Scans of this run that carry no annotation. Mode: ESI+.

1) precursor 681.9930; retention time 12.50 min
{679.4904, 1000} {679.5359, 410} {679.9819, 396}

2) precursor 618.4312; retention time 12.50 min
{615.4596, 254} {616.4615, 409} {618.4310, 1000}

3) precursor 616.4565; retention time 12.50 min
{227.1980, 145} {553.3198, 135} {611.3586, 196}
{613.5089, 187} {614.5081, 143} {616.4619, 1000}

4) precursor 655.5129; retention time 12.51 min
{133.0881, 7} {227.2023, 11} {228.2059, 9}
{229.2071, 6} {327.3196, 6} {653.4861, 9}
{653.9540, 6} {655.5131, 1000}

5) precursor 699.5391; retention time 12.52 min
{283.2643, 20} {284.2677, 22} {697.5242, 29}
{699.5380, 1000}

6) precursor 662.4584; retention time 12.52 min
{227.2026, 69} {309.2771, 588} {310.2831, 110}
{311.2961, 396} {312.2987, 65} {658.5321, 40}
{659.5344, 127} {660.4800, 84} {662.4582, 1000}

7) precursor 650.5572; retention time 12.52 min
{133.0864, 22} {199.1710, 44} {227.2017, 1000}
{228.2053, 167} {255.2321, 58} {283.2648, 326}
{284.2677, 58} {650.5560, 35}

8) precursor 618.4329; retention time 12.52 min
{197.2291, 32} {309.3262, 37} {611.3661, 36}
{612.3491, 34} {615.4592, 133} {615.7409, 32}
{616.4629, 148} {618.4319, 1000}

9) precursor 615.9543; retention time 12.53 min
{133.0875, 362} {553.3203, 225} {612.4886, 258}
{613.5002, 1000}

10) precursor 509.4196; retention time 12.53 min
{142.9393, 118} {509.4185, 1000}

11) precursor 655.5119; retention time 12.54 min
{284.2651, 6} {655.5123, 1000}

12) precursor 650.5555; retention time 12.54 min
{185.1528, 22} {199.1699, 64} {200.1699, 20}
{227.2011, 748} {228.2042, 76} {255.2315, 27}
{283.2636, 1000} {284.2673, 193} {285.2680, 25}
{618.4305, 21} {650.5576, 36}

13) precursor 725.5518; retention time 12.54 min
{117.0923, 19} {227.2034, 27} {309.2746, 24}
{310.2843, 21} {311.2908, 34} {723.5752, 34}
{725.5519, 1000}

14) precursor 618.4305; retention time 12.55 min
{227.2003, 84} {309.3261, 70} {615.4573, 107}
{616.4620, 90} {618.4313, 1000}

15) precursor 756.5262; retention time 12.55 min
{115.1105, 36} {117.0922, 34} {173.1526, 119}
{185.1322, 40} {197.2270, 36} {231.1974, 33}
{233.1750, 32} {255.2321, 47} {256.2328, 43}
{313.3072, 36} {756.5264, 1000}

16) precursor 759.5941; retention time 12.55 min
{255.2313, 20} {756.5253, 332} {757.0284, 309}
{757.4122, 15} {757.5275, 224} {758.0248, 127}
{759.5950, 1000}

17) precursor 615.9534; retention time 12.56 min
{227.2015, 196} {611.3647, 177} {612.4872, 190}
{613.4996, 1000}

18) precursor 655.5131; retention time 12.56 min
{283.2631, 9} {284.2668, 8} {655.5129, 1000}

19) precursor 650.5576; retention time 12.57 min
{185.1543, 52} {199.1692, 39} {201.1819, 21}
{227.2011, 239} {228.2066, 59} {283.2640, 1000}
{284.2663, 216} {285.2726, 24} {647.4460, 22}
{650.5587, 44}

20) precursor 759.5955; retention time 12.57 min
{255.2330, 29} {323.2521, 12} {756.5281, 286}
{757.0292, 299} {757.5308, 229} {758.0281, 94}
{759.5954, 1000}

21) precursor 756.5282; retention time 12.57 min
{173.1532, 66} {185.1349, 24} {197.2272, 54}
{214.1560, 28} {231.1979, 29} {255.2344, 87}
{255.2690, 19} {313.3111, 28} {369.2572, 24}
{754.6352, 24} {756.5270, 1000}

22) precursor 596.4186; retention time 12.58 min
{142.9387, 51} {596.4183, 1000}

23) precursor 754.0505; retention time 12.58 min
{115.1111, 490} {117.0894, 255} {157.1214, 237}
{173.1541, 1000} {175.1320, 242} {185.1352, 412}
{197.2261, 515} {214.1576, 392} {227.2008, 799}
{231.1927, 302} {233.1779, 244} {255.2302, 868}
{255.2687, 400} {289.2302, 273} {313.3098, 582}
{750.5132, 235} {751.0145, 394} {751.5114, 293}
{752.5399, 324}

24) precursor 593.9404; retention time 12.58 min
{142.9377, 1000} {227.2016, 571} {567.3419, 525}

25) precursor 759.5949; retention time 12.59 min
{255.2325, 15} {756.5258, 206} {757.0281, 290}
{757.5291, 189} {758.0243, 91} {759.5943, 1000}

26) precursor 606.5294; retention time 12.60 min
{133.0852, 22} {185.1559, 30} {199.1693, 66}
{227.2009, 1000} {228.2046, 180} {229.2045, 22}
{255.2300, 65} {283.2635, 449} {284.2662, 73}
{323.2534, 24}

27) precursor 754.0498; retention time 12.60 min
{115.1119, 246} {117.0899, 310} {127.1500, 278}
{173.1533, 1000} {175.1313, 395} {185.1354, 442}
{197.2260, 520} {198.2272, 321} {227.1991, 490}
{228.2009, 272} {231.1943, 354} {233.1763, 198}
{255.2330, 690} {255.2680, 503} {289.2352, 267}
{313.3080, 338} {371.2462, 236}

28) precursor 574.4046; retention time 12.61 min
{349.1772, 52} {437.2240, 55} {572.4376, 53}
{574.4044, 1000}

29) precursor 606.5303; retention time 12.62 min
{133.0867, 30} {185.1543, 50} {199.1699, 92}
{227.2014, 960} {228.2037, 175} {229.2088, 36}
{255.2326, 68} {282.2797, 22} {283.2634, 1000}
{284.2673, 269} {285.2693, 37} {606.5219, 23}

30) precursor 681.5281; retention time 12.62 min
{309.2784, 12} {310.2820, 15} {678.5266, 11}
{679.4759, 12} {679.5515, 45} {681.5275, 1000}

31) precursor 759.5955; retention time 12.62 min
{255.2335, 17} {756.4055, 11} {756.5263, 208}
{757.0284, 302} {757.5266, 201} {758.0255, 99}
{759.5956, 1000}

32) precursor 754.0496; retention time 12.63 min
{115.1132, 426} {117.0914, 441} {141.1634, 280}
{173.1538, 1000} {174.1585, 262} {175.1324, 428}
{197.2265, 673} {227.2028, 498} {243.1769, 312}
{255.2323, 302} {255.2693, 379} {313.3114, 349}
{371.2384, 262}

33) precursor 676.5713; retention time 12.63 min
{157.1594, 55} {253.2148, 61} {307.2585, 56}
{309.2790, 1000} {310.2804, 287} {673.5002, 303}
{674.5016, 286} {676.5681, 70}

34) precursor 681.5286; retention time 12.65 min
{679.5444, 195} {681.5281, 1000}

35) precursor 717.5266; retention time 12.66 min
{309.2813, 38} {713.5593, 49} {713.9913, 42}
{714.4981, 84} {714.5609, 159} {715.5684, 1000}
{717.5261, 886}

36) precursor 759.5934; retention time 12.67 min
{255.2302, 52} {756.5250, 306} {757.0245, 339}
{757.5189, 561} {757.5733, 307} {758.0175, 366}
{759.5928, 1000}

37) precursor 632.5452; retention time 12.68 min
{309.2780, 1000} {310.2816, 235} {629.4742, 46}
{630.4765, 92}

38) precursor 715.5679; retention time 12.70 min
{255.2286, 18} {713.4895, 178} {713.5507, 174}
{713.9907, 170} {715.5674, 1000}

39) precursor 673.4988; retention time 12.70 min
{256.2339, 18} {307.2608, 19} {669.9660, 46}
{670.4569, 25} {670.5247, 62} {671.5339, 30}
{673.5000, 1000}

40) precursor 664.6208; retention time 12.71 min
{227.2022, 178} {255.2313, 215} {269.2476, 44}
{283.2634, 35} {309.2790, 798} {310.2818, 188}
{311.2950, 1000} {312.2971, 270} {662.4586, 75}
{662.9551, 74} {664.6219, 479}

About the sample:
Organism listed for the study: Homo sapiens
Acquired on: maXis
Health: no asthma
Material: child mattress dust
Project: Mattress Dust
Keywords: asthma
